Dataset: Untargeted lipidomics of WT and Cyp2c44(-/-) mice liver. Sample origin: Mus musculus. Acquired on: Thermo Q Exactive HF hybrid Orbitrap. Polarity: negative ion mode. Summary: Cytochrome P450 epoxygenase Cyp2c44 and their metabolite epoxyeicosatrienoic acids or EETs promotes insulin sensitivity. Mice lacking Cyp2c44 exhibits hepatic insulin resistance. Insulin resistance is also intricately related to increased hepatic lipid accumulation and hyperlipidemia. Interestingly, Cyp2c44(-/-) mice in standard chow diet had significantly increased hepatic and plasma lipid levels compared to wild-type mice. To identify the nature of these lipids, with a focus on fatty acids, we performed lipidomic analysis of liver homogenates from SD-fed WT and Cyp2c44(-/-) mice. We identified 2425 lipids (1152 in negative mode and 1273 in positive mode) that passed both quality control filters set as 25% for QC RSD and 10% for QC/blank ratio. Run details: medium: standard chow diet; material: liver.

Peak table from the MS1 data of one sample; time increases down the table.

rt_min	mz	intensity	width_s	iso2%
2.94	327.2552	3.4e5	16	-
2.94	415.2713	2.0e5	33	-
2.97	269.2129	5.6e5	13	-
2.99	459.2322	1.4e5	10	-
2.99	458.3132	1.1e5	16	-
3.01	309.2086	1.5e6	19	-
3.01	239.1660	1.4e5	10	-
3.03	562.9576	2.0e5	15	-
3.03	267.1608	1.2e5	10	-
3.05	215.1657	1.4e5	11	-
3.07	369.2657	2.4e5	25	-
3.09	481.1701	5.7e5	10	-
3.09	403.1535	4.0e5	9	31
3.09	339.2551	3.3e5	16	-
3.09	430.1727	2.8e5	10	-
3.09	437.2918	2.1e5	13	-
3.12	413.1828	1.7e6	10	3
3.12	363.2554	7.0e5	13	-
3.12	527.1600	6.0e5	10	8
3.12	431.2660	3.5e5	15	-
3.14	293.2132	1.3e6	14	3
3.16	337.2397	6.4e5	29	-
3.16	408.2225	4.6e5	9	-
3.18	384.2227	1.9e5	9	-
3.18	399.2763	1.7e5	34	-
3.20	315.2550	9.1e5	10	-
3.20	325.2395	8.5e5	11	-
3.20	333.2084	2.0e5	11	-
3.22	291.1975	4.3e5	10	-
3.22	315.1976	1.5e5	11	-
3.24	483.3128	9.8e5	9	16
3.24	610.3154	4.4e5	9	-
3.26	373.2391	2.5e5	11	-
3.26	643.2895	2.2e5	9	-
3.26	353.2709	1.5e5	25	-
3.30	395.1540	1.2e5	9	-
3.32	225.0134	1.5e5	111	-
3.34	437.2916	2.0e5	10	-
3.34	391.2863	1.3e5	10	-
3.37	522.2634	9.4e5	9	6
3.37	484.3294	2.4e5	10	-
3.39	267.1970	1.2e5	24	-
3.45	233.1551	9.2e5	9	-
3.45	610.3149	1.2e5	7	-
3.47	544.2690	7.3e5	9	-
3.47	361.2394	5.7e5	9	-
3.47	474.2630	2.0e5	7	-
3.51	311.1699	2.5e5	13	-
3.51	595.2895	1.5e5	10	-
3.51	419.2205	1.1e5	8	-
3.51	371.2448	1.1e5	12	-
3.53	568.2684	1.2e6	8	-
3.55	363.2553	1.7e5	10	-
3.55	429.2487	1.3e5	11	-
3.57	389.2706	2.6e5	10	-
3.57	309.1753	2.0e5	8	-
3.57	241.1814	1.7e5	15	-
3.59	339.2550	3.4e5	12	-
3.59	321.2208	1.8e5	10	-
3.61	562.3154	1.4e6	12	6
3.61	578.2892	9.4e5	8	8
3.61	360.2225	3.2e5	8	-
3.61	271.0648	2.3e5	8	-
3.63	498.2635	1.3e6	7	4
3.63	475.3072	5.1e5	8	-
3.63	459.2318	2.2e5	8	-
3.63	283.2285	1.8e5	10	-
3.63	429.3017	1.5e5	8	-
3.65	311.1431	1.4e6	7	31
3.65	319.2287	1.0e6	8	-
3.65	555.2733	5.9e5	7	6
3.65	443.1541	2.9e5	10	-
3.65	442.1461	2.7e5	7	-
3.65	379.2056	2.2e5	6	-
3.65	341.2707	2.1e5	16	-
3.65	612.9542	1.6e5	10	-
3.65	248.9609	1.3e5	71	-
3.65	325.2183	1.1e5	7	-
3.67	275.1657	7.9e5	8	-
3.67	405.2288	2.1e5	12	-
3.67	411.2164	1.3e5	7	-
3.69	383.2812	1.6e6	13	3
3.69	619.2893	1.2e6	8	8
3.69	497.2743	1.1e5	11	-
3.71	552.2738	2.1e5	7	-
3.71	570.2835	1.5e5	8	-
3.73	474.2631	6.1e5	8	-
3.73	544.2688	3.1e5	8	-
3.73	453.3021	1.1e5	6	-
3.75	359.2236	1.5e6	9	-
3.77	378.1514	1.8e5	8	-
3.77	431.2048	1.0e5	8	-
3.79	341.2130	9.4e5	9	-
3.79	363.2160	5.9e5	9	-
3.79	554.2888	2.9e5	8	-
3.79	350.1561	1.4e5	8	-
3.79	613.4467	1.3e5	7	-
3.81	434.2377	1.6e6	7	-
3.81	395.1537	1.4e6	9	-
3.81	512.2998	1.1e6	7	-
